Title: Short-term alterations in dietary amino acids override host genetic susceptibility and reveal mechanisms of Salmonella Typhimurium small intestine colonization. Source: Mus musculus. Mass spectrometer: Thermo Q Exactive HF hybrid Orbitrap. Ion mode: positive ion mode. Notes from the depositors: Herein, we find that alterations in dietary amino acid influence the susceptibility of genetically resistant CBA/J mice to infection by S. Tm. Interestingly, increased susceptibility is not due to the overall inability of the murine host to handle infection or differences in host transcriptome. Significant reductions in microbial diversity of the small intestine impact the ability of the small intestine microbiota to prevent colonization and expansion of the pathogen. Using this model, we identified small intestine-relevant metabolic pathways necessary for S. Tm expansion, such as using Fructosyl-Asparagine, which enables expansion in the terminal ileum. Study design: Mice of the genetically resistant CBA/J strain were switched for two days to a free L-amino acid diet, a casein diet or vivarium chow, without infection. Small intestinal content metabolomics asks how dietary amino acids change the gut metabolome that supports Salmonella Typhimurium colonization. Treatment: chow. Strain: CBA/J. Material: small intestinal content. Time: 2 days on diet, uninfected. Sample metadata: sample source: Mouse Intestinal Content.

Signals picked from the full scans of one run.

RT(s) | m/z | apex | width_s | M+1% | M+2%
145 | 146.1176 | 1.7e6 | 8 | 9 | -
146 | 999.6001 | 3.0e6 | 16 | - | -
146 | 650.3894 | 6.6e5 | 12 | - | -
146 | 1001.6059 | 6.4e5 | 14 | 42 | -
146 | 497.2760 | 3.0e6 | 14 | - | -
146 | 995.5688 | 9.9e5 | 13 | - | -
146 | 652.3259 | 5.6e5 | 6 | 33 | -
146 | 1000.6035 | 1.9e6 | 15 | - | -
147 | 466.2893 | 8.4e5 | 19 | - | -
147 | 1030.6060 | 6.5e5 | 12 | 57 | -
147 | 484.2892 | 6.1e5 | 19 | - | -
148 | 340.1866 | 1.0e6 | 7 | 22 | -
148 | 483.2968 | 3.8e6 | 19 | 18 | -
148 | 519.1134 | 9.9e5 | 8 | - | -
148 | 478.2622 | 5.0e5 | 15 | - | -
149 | 1013.5794 | 1.7e6 | 14 | 60 | -
149 | 370.1688 | 6.5e5 | 7 | 16 | -
149 | 501.2524 | 2.2e6 | 9 | - | -
149 | 480.2779 | 5.9e5 | 17 | - | -
149 | 529.2940 | 5.2e5 | 14 | - | -
149 | 92.0372 | 8.0e5 | 4 | - | -
150 | 556.3301 | 5.4e5 | 17 | - | -
151 | 369.1655 | 3.1e6 | 6 | - | -
151 | 218.0958 | 1.2e6 | 8 | 10 | -
151 | 150.0914 | 1.2e6 | 2 | - | -
151 | 339.1550 | 8.1e5 | 6 | - | -
151 | 457.3383 | 7.5e5 | 14 | - | -
151 | 516.2500 | 5.1e5 | 10 | - | -
151 | 465.2498 | 7.9e5 | 9 | 27 | -
151 | 74.0964 | 2.8e6 | 4 | - | -
151 | 184.1081 | 1.1e6 | 9 | 14 | -
152 | 160.1081 | 1.9e6 | 10 | - | -
154 | 150.0914 | 2.3e6 | 7 | - | -
154 | 450.2671 | 7.0e5 | 15 | - | -
155 | 74.0964 | 3.1e6 | 6 | - | -
156 | 116.1069 | 4.8e5 | 8 | - | -
156 | 244.1373 | 4.6e5 | 8 | - | -
156 | 144.1020 | 1.1e6 | 8 | 8 | -
156 | 546.3204 | 6.4e5 | 7 | 28 | 8
157 | 176.1282 | 9.3e5 | 3 | - | -
158 | 74.0964 | 3.2e6 | 2 | - | -
159 | 176.1282 | 9.3e5 | 2 | 9 | -
159 | 566.3358 | 7.0e5 | 18 | - | -
159 | 486.2883 | 5.3e5 | 23 | 30 | -
161 | 176.1283 | 7.8e5 | 4 | - | -
162 | 461.1078 | 5.1e5 | 11 | 25 | -
162 | 74.0964 | 3.2e6 | 3 | - | -
162 | 559.3411 | 1.1e6 | 18 | 32 | -
162 | 100.1123 | 4.9e5 | 9 | 8 | -
162 | 226.1187 | 4.8e5 | 9 | - | -
164 | 245.0956 | 1.7e6 | 9 | 12 | 5
164 | 116.0706 | 7.3e5 | 23 | - | -
164 | 574.3633 | 2.2e6 | 9 | 27 | 4
164 | 433.1341 | 6.5e5 | 7 | 21 | -
164 | 346.2224 | 4.8e5 | 8 | 19 | -
164 | 260.0667 | 4.6e5 | 7 | 16 | -
165 | 358.2699 | 1.6e6 | 9 | - | -
165 | 180.1020 | 1.8e6 | 3 | - | -
165 | 299.1238 | 9.4e5 | 7 | 15 | -
166 | 526.1920 | 8.5e5 | 11 | 27 | -
166 | 158.0813 | 7.1e5 | 6 | 9 | -
167 | 180.1020 | 2.1e6 | 2 | - | -
167 | 378.2386 | 7.3e5 | 11 | 24 | -
167 | 195.0765 | 8.2e5 | 8 | 12 | -
167 | 443.3228 | 7.6e5 | 21 | - | -
167 | 466.3163 | 7.4e5 | 8 | 31 | -
168 | 102.1278 | 6.7e5 | 15 | - | -
168 | 125.1074 | 5.7e5 | 8 | - | -
168 | 475.2949 | 9.0e5 | 9 | - | -
168 | 92.0372 | 7.8e5 | 16 | - | -
168 | 536.2651 | 7.3e5 | 11 | 30 | -
168 | 440.2490 | 1.8e6 | 13 | - | -
168 | 212.1030 | 1.3e6 | 7 | 11 | -
169 | 128.0818 | 1.4e6 | 7 | - | -
169 | 487.2368 | 5.9e5 | 10 | 17 | -
170 | 486.2334 | 2.2e6 | 10 | - | -
170 | 252.1091 | 1.2e6 | 9 | - | -
171 | 128.0818 | 1.2e6 | 1 | - | -
172 | 384.1863 | 7.0e5 | 6 | - | -
172 | 266.1135 | 5.2e5 | 10 | - | -
172 | 376.2266 | 2.0e6 | 10 | 20 | -
172 | 227.1278 | 8.2e5 | 7 | - | -
172 | 411.1624 | 5.7e5 | 6 | 18 | -
172 | 553.2941 | 8.7e5 | 9 | - | -
173 | 407.2104 | 6.2e5 | 9 | - | -
173 | 239.1502 | 5.1e5 | 10 | - | -
174 | 247.1441 | 1.1e6 | 11 | 30 | -
174 | 344.2067 | 6.3e5 | 8 | - | -
174 | 152.0707 | 7.7e5 | 7 | 11 | -
174 | 114.1025 | 4.9e5 | 8 | - | -
174 | 406.2071 | 3.0e6 | 9 | - | -
174 | 123.3180 | 5.2e5 | 11 | - | -
175 | 92.0372 | 7.7e5 | 2 | - | -
175 | 337.1868 | 7.3e5 | 12 | 17 | -
175 | 543.1610 | 6.7e5 | 11 | 27 | 8
176 | 496.2901 | 4.7e5 | 11 | - | -
176 | 135.0916 | 4.5e5 | 2 | - | -
176 | 429.2343 | 9.8e5 | 7 | 23 | -
176 | 263.1026 | 6.2e5 | 7 | - | -
176 | 771.2127 | 5.8e5 | 20 | - | -
